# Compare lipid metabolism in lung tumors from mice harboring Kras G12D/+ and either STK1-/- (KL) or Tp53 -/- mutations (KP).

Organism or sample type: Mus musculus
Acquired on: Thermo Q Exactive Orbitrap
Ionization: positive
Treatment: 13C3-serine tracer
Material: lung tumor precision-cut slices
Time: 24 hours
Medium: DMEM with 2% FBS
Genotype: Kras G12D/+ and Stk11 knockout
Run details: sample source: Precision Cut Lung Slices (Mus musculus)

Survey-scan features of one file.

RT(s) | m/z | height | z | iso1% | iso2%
760 | 1588.169 | 1.0e6 | 1 | 93 | -
760 | 1108.772 | 9.5e5 | - | - | -
760 | 1530.124 | 9.3e5 | 1 | 54 | -
760 | 937.754 | 8.6e5 | - | - | -
760 | 1187.990 | 7.4e5 | - | - | -
760 | 952.827 | 6.7e5 | - | - | -
760 | 883.758 | 2.9e6 | - | - | -
760 | 835.669 | 2.2e6 | 1 | 57 | 25
760 | 1583.219 | 1.6e6 | 1 | 93 | -
760 | 644.525 | 1.2e6 | - | - | -
760 | 1325.902 | 1.1e6 | 1 | 68 | -
760 | 1542.221 | 1.0e6 | - | - | -
760 | 1340.886 | 7.3e5 | - | - | -
761 | 781.619 | 1.1e6 | - | - | -
761 | 1552.112 | 9.8e5 | - | - | -
761 | 722.502 | 8.4e5 | - | - | -
761 | 1542.963 | 6.6e5 | - | - | -
761 | 1580.199 | 5.6e5 | - | - | -
761 | 524.540 | 5.1e6 | 1 | 36 | -
761 | 665.514 | 4.4e6 | 1 | 60 | -
761 | 597.488 | 1.5e6 | - | - | -
761 | 687.496 | 1.5e6 | - | - | -
761 | 1135.792 | 1.2e6 | - | - | -
761 | 964.781 | 7.4e5 | - | - | -
761 | 637.481 | 7.0e5 | - | - | -
761 | 1109.777 | 6.4e5 | - | - | -
762 | 566.551 | 5.9e6 | 1 | 48 | 21
762 | 1508.200 | 3.6e6 | 1 | 114 | 63
762 | 624.236 | 7.5e5 | - | - | -
762 | 813.547 | 7.2e5 | - | - | -
762 | 824.616 | 5.1e6 | 1 | 61 | -
762 | 615.498 | 3.7e6 | 1 | 36 | -
762 | 1482.183 | 3.1e6 | - | - | -
762 | 1558.213 | 2.9e6 | 1 | 80 | 41
762 | 1574.211 | 2.7e6 | 1 | 78 | -
762 | 647.503 | 1.7e6 | 1 | 53 | -
762 | 1466.149 | 9.9e5 | 1 | 76 | -
762 | 736.612 | 9.3e5 | - | - | -
762 | 1521.167 | 8.7e5 | - | - | -
762 | 1581.203 | 7.3e5 | - | - | -
762 | 1599.214 | 6.3e5 | - | - | -
763 | 1538.152 | 2.7e6 | 1 | 91 | 81
763 | 1021.805 | 2.0e6 | - | - | -
763 | 790.558 | 1.8e6 | - | - | -
763 | 936.750 | 1.6e6 | - | - | -
763 | 1464.136 | 8.4e5 | 1 | 63 | -
763 | 1496.163 | 4.5e6 | 1 | 87 | 57
763 | 1134.788 | 1.2e6 | - | - | -
763 | 1529.116 | 7.7e5 | - | - | -
764 | 720.556 | 6.4e6 | 1 | 45 | 18
764 | 788.663 | 2.7e6 | - | - | -
764 | 1483.187 | 2.7e6 | 1 | 34 | -
764 | 876.669 | 1.0e6 | 1 | 73 | -
765 | 1514.153 | 6.1e6 | 1 | 101 | 64
765 | 1547.246 | 9.1e5 | 1 | 92 | 78
765 | 793.703 | 9.0e5 | - | - | -
765 | 781.583 | 8.5e5 | - | - | -
765 | 909.774 | 6.8e5 | - | - | -
765 | 591.498 | 3.0e6 | 1 | 39 | -
765 | 800.557 | 2.2e6 | 1 | 53 | -
765 | 775.544 | 1.8e6 | - | - | -
765 | 1504.111 | 1.7e6 | 1 | 99 | 59
765 | 687.629 | 1.6e6 | 1 | 53 | -
765 | 1548.190 | 1.4e6 | 1 | 105 | -
765 | 850.766 | 8.5e5 | - | - | -
765 | 816.587 | 7.9e5 | - | - | -
765 | 822.658 | 6.0e5 | 1 | 80 | -
766 | 1600.225 | 1.6e6 | - | - | -
766 | 802.575 | 1.5e6 | 1 | 47 | -
766 | 1582.216 | 1.3e6 | - | - | -
766 | 790.575 | 8.8e5 | - | - | -
766 | 1491.155 | 8.0e5 | 1 | 72 | -
766 | 816.690 | 7.4e5 | - | - | -
766 | 842.604 | 5.9e5 | - | - | -
766 | 862.632 | 4.5e6 | - | - | -
766 | 555.477 | 2.2e6 | 1 | 41 | -
766 | 620.525 | 8.4e5 | - | - | -
766 | 1534.215 | 8.1e5 | 1 | 84 | -
766 | 839.554 | 6.3e5 | - | - | -
767 | 641.514 | 4.7e6 | 1 | 48 | 15
767 | 623.503 | 2.1e6 | 1 | 48 | -
767 | 583.529 | 1.1e6 | - | - | -
767 | 791.613 | 9.5e5 | - | - | -
767 | 618.566 | 6.9e5 | - | - | -
767 | 716.595 | 6.7e5 | - | - | -
767 | 940.832 | 6.3e5 | - | - | -
767 | 596.525 | 2.1e6 | 1 | 37 | -
767 | 663.495 | 1.7e6 | 1 | 50 | -
767 | 1601.230 | 1.3e6 | 1 | 53 | -
767 | 1022.808 | 9.3e5 | - | - | -
768 | 851.709 | 3.3e6 | 1 | 56 | -
768 | 867.684 | 1.2e6 | 1 | 58 | -
768 | 1103.940 | 9.4e5 | 1 | 97 | -
768 | 579.439 | 9.3e5 | - | - | -
768 | 861.618 | 8.9e5 | - | - | -
768 | 1541.171 | 1.4e6 | 1 | 91 | 78
768 | 598.604 | 9.2e5 | - | - | -
768 | 782.651 | 8.8e5 | - | - | -
768 | 950.779 | 7.2e5 | - | - | -
768 | 884.804 | 6.6e5 | - | - | -
768 | 813.547 | 6.0e5 | - | - | -
769 | 808.739 | 3.6e6 | 1 | 61 | -
769 | 807.634 | 2.1e6 | 1 | 46 | -
769 | 639.496 | 1.9e6 | 1 | 49 | -
769 | 694.650 | 1.4e6 | 1 | 46 | -
769 | 561.487 | 1.2e6 | - | - | -
769 | 1509.164 | 8.6e5 | 1 | 62 | -
769 | 580.593 | 7.6e5 | - | - | -
769 | 518.369 | 6.3e5 | - | - | -
769 | 1020.802 | 2.9e6 | - | - | -
769 | 515.413 | 1.2e6 | - | - | -
769 | 702.321 | 1.0e6 | - | - | -
769 | 893.778 | 7.4e5 | - | - | -
769 | 670.540 | 6.3e5 | - | - | -
770 | 532.439 | 1.0e6 | - | - | -
770 | 846.638 | 7.1e5 | - | - | -
770 | 1550.210 | 6.0e6 | 1 | 84 | 38
770 | 1522.178 | 2.8e6 | 1 | 102 | -
770 | 1579.236 | 1.6e6 | - | - | -
770 | 1585.239 | 1.4e6 | 1 | 44 | -
770 | 1492.130 | 1.2e6 | 1 | 100 | 102
770 | 1508.158 | 8.6e5 | - | - | -
770 | 1500.134 | 8.6e5 | 1 | 98 | -
770 | 1521.167 | 7.2e5 | - | - | -
771 | 730.575 | 4.7e6 | 1 | 52 | -
771 | 640.603 | 3.6e6 | 1 | 57 | -
771 | 1534.177 | 2.3e6 | 1 | 107 | 88
771 | 1574.266 | 1.8e6 | 1 | 61 | -
771 | 1566.183 | 1.1e6 | 1 | 62 | -
771 | 1561.235 | 8.0e5 | - | - | -
771 | 691.529 | 6.8e5 | - | - | -
771 | 637.551 | 6.5e5 | - | - | -
771 | 605.550 | 2.5e6 | 1 | 50 | -
771 | 574.556 | 1.3e6 | 1 | 50 | -
771 | 826.572 | 1.0e6 | - | - | -
771 | 913.805 | 7.9e5 | - | - | -
771 | 832.583 | 6.1e5 | - | - | -
772 | 1580.237 | 6.1e5 | - | - | -
772 | 646.562 | 6.1e5 | - | - | -
772 | 808.666 | 5.4e6 | 1 | 50 | 28
772 | 1626.242 | 2.4e6 | 1 | 59 | 49
772 | 592.566 | 1.2e6 | 1 | 48 | -
772 | 791.658 | 7.6e5 | 1 | 56 | -
772 | 655.566 | 6.6e5 | - | - | -
772 | 1110.788 | 6.2e5 | - | - | -
772 | 1545.159 | 6.1e5 | - | - | -
773 | 766.611 | 4.5e6 | 1 | 45 | 13
773 | 769.622 | 2.8e6 | 1 | 53 | 23
773 | 1573.261 | 1.9e6 | - | - | -
773 | 716.559 | 1.6e6 | - | - | -
773 | 1649.295 | 1.3e6 | 1 | 88 | 58
773 | 818.567 | 1.1e6 | 1 | 55 | -
773 | 1584.191 | 9.4e5 | 1 | 113 | 88
773 | 827.575 | 6.2e5 | - | - | -
773 | 1599.278 | 6.3e6 | 1 | 105 | 56
773 | 1557.233 | 1.6e6 | - | - | -
773 | 1607.247 | 1.1e6 | 1 | 98 | 67
773 | 1357.914 | 8.3e5 | - | - | -
773 | 1564.224 | 6.8e5 | - | - | -
773 | 803.681 | 6.7e5 | - | - | -
774 | 805.680 | 1.1e6 | 1 | 60 | -
774 | 800.598 | 8.2e5 | - | - | -
774 | 708.556 | 4.6e6 | 1 | 56 | -
774 | 758.609 | 7.4e5 | - | - | -
774 | 991.716 | 6.8e5 | - | - | -
774 | 717.563 | 6.2e5 | - | - | -
775 | 1622.330 | 3.8e6 | 1 | 113 | 58
775 | 946.719 | 2.4e6 | 1 | 64 | 26
775 | 860.614 | 1.5e6 | - | - | -
775 | 802.677 | 9.5e5 | - | - | -
775 | 614.514 | 8.0e5 | - | - | -
775 | 1545.231 | 1.1e6 | 1 | 98 | -
775 | 1356.911 | 9.4e5 | - | - | -
775 | 692.559 | 7.0e5 | - | - | -
775 | 1565.232 | 6.9e5 | 1 | 71 | -
776 | 780.591 | 5.4e6 | 1 | 50 | -
776 | 823.640 | 4.9e6 | 1 | 33 | -
776 | 1339.883 | 4.3e6 | 1 | 91 | 40
776 | 726.588 | 1.1e6 | 1 | 53 | -
776 | 1136.804 | 9.5e5 | 1 | 63 | -
776 | 1361.865 | 8.0e5 | - | - | -
776 | 646.540 | 7.3e5 | - | - | -
776 | 809.588 | 6.6e5 | - | - | -
776 | 933.867 | 5.7e5 | - | - | -
777 | 605.454 | 1.3e6 | - | - | -
777 | 849.624 | 1.3e6 | - | - | -
777 | 1155.972 | 1.1e6 | 1 | 45 | -
777 | 740.603 | 9.7e5 | - | - | -
777 | 774.637 | 9.6e5 | 1 | 46 | -
777 | 538.520 | 7.8e5 | - | - | -
777 | 650.645 | 5.9e5 | - | - | -
777 | 623.544 | 5.7e5 | - | - | -
777 | 776.617 | 5.0e6 | 1 | 51 | -
777 | 587.534 | 1.6e6 | - | - | -
777 | 531.462 | 8.0e5 | - | - | -
777 | 884.803 | 7.3e5 | - | - | -
777 | 950.781 | 6.6e5 | - | - | -
778 | 619.585 | 1.2e6 | - | - | -
778 | 1342.892 | 8.6e5 | - | - | -
778 | 820.585 | 8.0e5 | 1 | 73 | -
778 | 1138.810 | 6.8e5 | - | - | -
778 | 828.692 | 2.5e6 | 1 | 57 | -
778 | 507.477 | 9.6e5 | - | - | -
778 | 954.724 | 8.9e5 | - | - | -
779 | 941.699 | 2.3e6 | 1 | 65 | 28
779 | 760.621 | 2.0e6 | - | - | -
779 | 600.571 | 1.5e6 | - | - | -
779 | 590.514 | 1.1e6 | - | - | -
779 | 645.558 | 1.0e6 | - | - | -
779 | 962.911 | 6.1e5 | - | - | -
779 | 862.632 | 3.7e6 | 1 | 64 | -
779 | 618.582 | 2.2e6 | - | - | -
779 | 826.632 | 1.4e6 | 1 | 43 | -
779 | 813.547 | 8.0e5 | - | - | -
780 | 812.617 | 2.4e6 | - | - | -
780 | 581.493 | 3.3e6 | 1 | 41 | -
780 | 679.470 | 2.8e6 | 1 | 45 | -
780 | 601.509 | 2.8e6 | - | - | -
780 | 927.733 | 1.6e6 | - | - | -
780 | 718.597 | 1.5e6 | 1 | 34 | -
780 | 1028.864 | 1.4e6 | - | - | -
780 | 875.710 | 1.1e6 | - | - | -
780 | 912.802 | 9.9e5 | - | - | -
780 | 637.459 | 9.8e5 | 1 | 41 | -
780 | 962.792 | 9.1e5 | - | - | -
780 | 601.575 | 8.6e5 | - | - | -
780 | 934.787 | 8.2e5 | - | - | -
780 | 790.575 | 7.6e5 | - | - | -
780 | 977.748 | 7.1e5 | - | - | -
780 | 976.833 | 7.0e5 | - | - | -
780 | 761.625 | 7.0e5 | - | - | -
780 | 688.552 | 6.9e5 | - | - | -
780 | 670.540 | 6.5e5 | - | - | -
780 | 700.562 | 6.4e5 | 1 | 64 | -
780 | 935.825 | 6.2e5 | - | - | -
780 | 730.539 | 6.1e5 | - | - | -
780 | 994.717 | 6.0e5 | - | - | -
781 | 772.585 | 3.4e6 | 1 | 60 | 26
781 | 809.652 | 1.1e6 | 1 | 54 | -
781 | 723.554 | 6.8e5 | - | - | -
781 | 980.856 | 6.4e5 | - | - | -
781 | 839.554 | 5.7e5 | - | - | -
782 | 1029.868 | 1.0e6 | - | - | -
782 | 791.682 | 8.2e5 | - | - | -
782 | 935.790 | 7.0e5 | - | - | -
782 | 958.875 | 5.8e5 | - | - | -
782 | 846.600 | 5.7e5 | - | - | -
782 | 793.594 | 6.1e5 | - | - | -
783 | 926.729 | 5.0e6 | - | - | -
783 | 955.852 | 3.1e6 | - | - | -
783 | 799.642 | 2.1e6 | 1 | 27 | -
783 | 975.741 | 1.8e6 | 1 | 77 | -
783 | 673.592 | 1.5e6 | - | - | -
783 | 804.626 | 8.2e5 | 1 | 72 | -
783 | 914.664 | 8.2e5 | - | - | -
783 | 952.827 | 7.2e5 | - | - | -
783 | 917.836 | 7.1e5 | - | - | -
783 | 884.771 | 1.6e6 | - | - | -
783 | 876.713 | 6.7e5 | - | - | -
783 | 902.759 | 6.1e5 | - | - | -
783 | 754.537 | 6.1e5 | - | - | -
784 | 950.818 | 2.0e6 | - | - | -
784 | 888.648 | 2.0e6 | 1 | 59 | -
784 | 693.628 | 9.4e5 | - | - | -
784 | 929.836 | 5.0e6 | 1 | 37 | -
784 | 798.638 | 4.3e6 | - | - | -
784 | 912.838 | 1.9e6 | 1 | 69 | -
784 | 695.574 | 1.8e6 | - | - | -
784 | 804.591 | 1.5e6 | 1 | 43 | -
784 | 821.650 | 1.3e6 | - | - | -
784 | 824.607 | 9.3e5 | - | - | -
784 | 752.604 | 9.0e5 | 1 | 49 | -
784 | 1000.834 | 7.1e5 | - | - | -
785 | 704.559 | 3.5e6 | - | - | -
785 | 860.806 | 3.3e6 | - | - | -
785 | 655.470 | 2.9e6 | 1 | 42 | -
785 | 864.838 | 1.8e6 | - | - | -
785 | 956.861 | 1.7e6 | - | - | -
785 | 848.652 | 1.6e6 | 1 | 54 | -
785 | 796.739 | 1.6e6 | - | - | -
785 | 839.691 | 1.6e6 | 1 | 29 | -
785 | 756.590 | 1.1e6 | - | - | -
785 | 915.857 | 1.0e6 | - | - | -
785 | 885.775 | 9.5e5 | - | - | -
785 | 879.687 | 6.4e5 | - | - | -
785 | 1005.868 | 6.2e5 | - | - | -
785 | 708.544 | 5.8e5 | - | - | -
785 | 861.658 | 5.7e5 | - | - | -
785 | 689.644 | 2.0e6 | - | - | -
785 | 757.555 | 1.2e6 | - | - | -
785 | 940.833 | 9.0e5 | - | - | -
785 | 674.595 | 8.1e5 | - | - | -
785 | 646.540 | 8.0e5 | - | - | -
785 | 748.585 | 7.5e5 | - | - | -
785 | 778.623 | 7.5e5 | - | - | -
785 | 602.513 | 6.7e5 | - | - | -
785 | 862.813 | 6.3e5 | - | - | -
786 | 592.530 | 2.7e6 | 1 | 31 | -
786 | 810.682 | 1.6e6 | - | - | -
786 | 705.562 | 1.5e6 | - | - | -
786 | 878.684 | 1.3e6 | - | - | -
786 | 766.619 | 1.1e6 | - | - | -
786 | 798.601 | 1.1e6 | - | - | -
786 | 1232.003 | 9.7e5 | 1 | 67 | -
786 | 764.523 | 6.2e5 | - | - | -
786 | 770.650 | 5.9e5 | - | - | -
787 | 882.791 | 5.5e6 | - | - | -
787 | 838.688 | 4.8e6 | - | - | -
787 | 822.601 | 3.5e6 | 1 | 65 | -
787 | 666.580 | 2.4e6 | 1 | 52 | -
787 | 694.598 | 1.3e6 | 1 | 54 | -
787 | 696.577 | 1.1e6 | - | - | -
787 | 797.742 | 9.8e5 | - | - | -
787 | 708.577 | 7.5e5 | - | - | -
787 | 948.735 | 7.0e5 | - | - | -
788 | 572.525 | 4.2e6 | 1 | 36 | 12
788 | 643.548 | 2.7e6 | 1 | 20 | -
788 | 861.810 | 2.1e6 | - | - | -
788 | 979.852 | 1.2e6 | - | - | -
788 | 780.626 | 1.1e6 | 1 | 59 | -
788 | 865.842 | 1.1e6 | - | - | -
788 | 624.520 | 9.6e5 | - | - | -
788 | 597.486 | 7.9e5 | - | - | -
788 | 1048.758 | 7.1e5 | - | - | -
788 | 652.562 | 6.9e5 | - | - | -
788 | 577.480 | 6.6e5 | - | - | -
788 | 699.553 | 6.6e5 | - | - | -
788 | 647.501 | 5.9e5 | - | - | -
788 | 649.519 | 4.2e6 | 1 | 36 | -
788 | 706.575 | 1.3e6 | - | - | -
788 | 1193.826 | 9.2e5 | 1 | 42 | -
788 | 623.543 | 7.6e5 | - | - | -
788 | 518.369 | 7.6e5 | - | - | -
788 | 712.579 | 7.2e5 | - | - | -
788 | 829.679 | 6.7e5 | - | - | -
789 | 1208.003 | 1.4e6 | 1 | 108 | 58
789 | 703.575 | 1.2e6 | - | - | -
789 | 705.485 | 9.0e5 | - | - | -
789 | 950.741 | 6.4e5 | - | - | -
789 | 642.545 | 4.7e6 | - | - | -
789 | 631.470 | 4.5e6 | 1 | 43 | -
789 | 1004.864 | 7.9e5 | - | - | -
789 | 771.608 | 6.0e5 | - | - | -
790 | 822.637 | 6.4e6 | 1 | 49 | -
790 | 841.651 | 5.2e6 | - | - | -
790 | 710.572 | 4.0e6 | - | - | -
790 | 1122.774 | 2.3e6 | 1 | 67 | 27
790 | 622.540 | 1.4e6 | - | - | -
790 | 784.583 | 9.2e5 | - | - | -
790 | 624.556 | 9.1e5 | - | - | -
790 | 957.866 | 9.3e5 | - | - | -
790 | 1449.252 | 6.1e5 | - | - | -
791 | 692.625 | 4.5e6 | - | - | -
791 | 533.493 | 1.2e6 | 1 | 42 | -
791 | 693.545 | 7.6e5 | - | - | -
791 | 1177.831 | 7.2e5 | - | - | -
791 | 883.795 | 3.2e6 | - | - | -
791 | 803.635 | 2.8e6 | - | - | -
791 | 836.670 | 2.8e6 | - | - | -
791 | 975.753 | 1.0e6 | 1 | 51 | -
791 | 587.549 | 9.4e5 | - | - | -
791 | 751.630 | 6.1e5 | - | - | -
792 | 842.654 | 2.0e6 | - | - | -
792 | 886.822 | 7.0e5 | - | - | -
792 | 788.543 | 6.6e5 | - | - | -
793 | 802.632 | 4.7e6 | - | - | -
793 | 998.808 | 2.3e6 | - | - | -
793 | 1341.898 | 1.1e6 | 1 | 63 | -
793 | 804.638 | 8.4e5 | - | - | -
793 | 984.748 | 6.2e5 | - | - | -
793 | 914.664 | 2.1e6 | 1 | 62 | -
793 | 837.671 | 1.5e6 | - | - | -
793 | 960.734 | 1.1e6 | - | - | -
793 | 672.556 | 1.1e6 | - | - | -
793 | 1001.759 | 8.1e5 | 1 | 86 | -
793 | 968.719 | 7.7e5 | - | - | -
793 | 852.745 | 7.1e5 | - | - | -
794 | 620.597 | 1.4e6 | - | - | -
794 | 802.573 | 1.4e6 | 1 | 67 | -
794 | 974.808 | 1.1e6 | - | - | -
794 | 889.805 | 1.0e6 | - | - | -
794 | 681.485 | 1.0e6 | 1 | 55 | -
794 | 770.604 | 9.5e5 | - | - | -
794 | 622.604 | 9.0e5 | - | - | -
794 | 906.791 | 7.4e5 | - | - | -
794 | 670.562 | 7.2e5 | - | - | -
794 | 784.583 | 7.0e5 | - | - | -
794 | 825.684 | 4.5e6 | 1 | 52 | 17
794 | 951.741 | 3.4e6 | - | - | -
794 | 711.575 | 2.2e6 | - | - | -
794 | 1278.353 | 1.8e6 | - | - | -
794 | 806.602 | 1.6e6 | - | - | -
794 | 820.740 | 1.5e6 | 1 | 52 | -
794 | 1277.355 | 1.4e6 | - | - | -
794 | 812.543 | 1.4e6 | - | - | -
794 | 621.601 | 1.2e6 | - | - | -
794 | 1098.773 | 1.1e6 | 1 | 70 | -
794 | 953.747 | 9.8e5 | - | - | -
794 | 651.553 | 9.6e5 | - | - | -
794 | 640.530 | 6.1e5 | - | - | -
